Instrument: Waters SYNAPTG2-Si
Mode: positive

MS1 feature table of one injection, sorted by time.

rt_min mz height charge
8.74 219.097 4.0e3 -
8.74 241.178 3.9e3 -
8.74 495.273 3.5e3 1
8.74 355.248 3.4e3 -
8.74 339.179 3.1e3 -
8.74 409.255 3.0e3 -
8.74 189.127 2.5e3 -
8.74 349.272 2.4e3 -
8.74 413.246 2.1e3 -
8.74 373.262 2.0e3 -
8.74 342.194 1.9e3 -
8.74 384.239 1.8e3 -
8.74 343.137 1.7e3 -
8.74 297.086 1.6e3 -
8.75 343.318 7.4e3 -
8.75 163.075 4.8e3 -
8.75 246.243 4.5e3 -
8.75 395.242 3.5e3 -
8.75 387.271 3.0e3 -
8.75 411.273 2.8e3 -
8.75 379.282 2.8e3 -
8.75 427.244 2.0e3 -
8.75 357.152 1.8e3 -
8.75 432.282 1.6e3 -
8.77 383.212 3.8e3 -
8.77 307.259 3.1e3 -
8.77 323.255 2.6e3 -
8.77 291.228 2.1e3 -
8.77 247.206 1.8e3 -
8.77 231.211 1.6e3 -
8.79 317.117 1.1e4 -
8.79 268.178 9.7e3 -
8.79 121.028 8.9e3 -
8.79 236.115 6.1e3 -
8.79 80.973 4.4e3 -
8.79 343.244 3.2e3 -
8.79 349.240 3.0e3 -
8.79 207.211 2.6e3 -
8.79 363.311 2.3e3 -
8.79 512.413 2.0e3 -
8.79 429.317 1.8e3 -
8.79 319.284 1.5e3 -
8.80 325.235 6.9e3 -
8.80 135.044 5.7e3 -
8.80 153.055 4.9e3 -
8.80 504.320 4.4e3 -
8.80 199.169 3.4e3 -
8.80 279.192 3.1e3 -
8.80 377.266 2.3e3 -
8.80 197.189 2.1e3 -
8.80 226.222 2.0e3 -
8.80 421.290 1.4e3 -
8.82 255.198 7.2e3 -
8.82 244.227 3.2e3 -
8.82 238.225 2.3e3 -
8.82 424.362 2.2e3 -
8.82 263.162 1.9e3 -
8.84 357.299 1.2e4 1
8.84 413.287 1.1e4 1
8.84 367.242 8.4e3 1
8.84 399.254 4.9e3 -
8.84 315.253 3.0e3 -
8.84 321.277 3.0e3 -
8.84 295.265 2.0e3 -
8.84 451.157 1.6e3 -
8.86 207.175 6.5e3 -
8.86 408.334 5.9e3 1
8.86 277.217 5.4e3 -
8.86 299.213 3.6e3 -
8.86 411.260 3.4e3 -
8.86 429.262 3.1e3 -
8.86 317.207 3.0e3 -
8.86 383.243 2.6e3 -
8.86 227.171 2.4e3 -
8.86 323.181 2.4e3 -
8.86 261.221 2.0e3 -
8.86 245.175 1.9e3 -
8.86 367.286 1.8e3 -
8.86 331.218 1.6e3 -
8.87 310.239 1.1e4 -
8.87 425.218 5.8e3 -
8.87 373.297 4.2e3 -
8.87 534.330 3.8e3 -
8.87 397.255 3.0e3 -
8.87 184.205 2.8e3 -
8.87 205.151 2.6e3 -
8.87 405.298 2.2e3 -
8.87 305.212 2.1e3 -
8.89 403.235 7.0e3 -
8.89 177.163 5.6e3 -
8.89 297.203 4.2e3 -
8.89 233.190 4.2e3 -
8.89 255.228 4.2e3 -
8.89 283.153 4.0e3 -
8.89 459.268 3.2e3 -
8.89 249.221 2.8e3 -
8.89 211.206 2.7e3 -
8.89 255.163 2.7e3 -
8.89 383.277 2.4e3 -
8.89 409.260 2.3e3 -
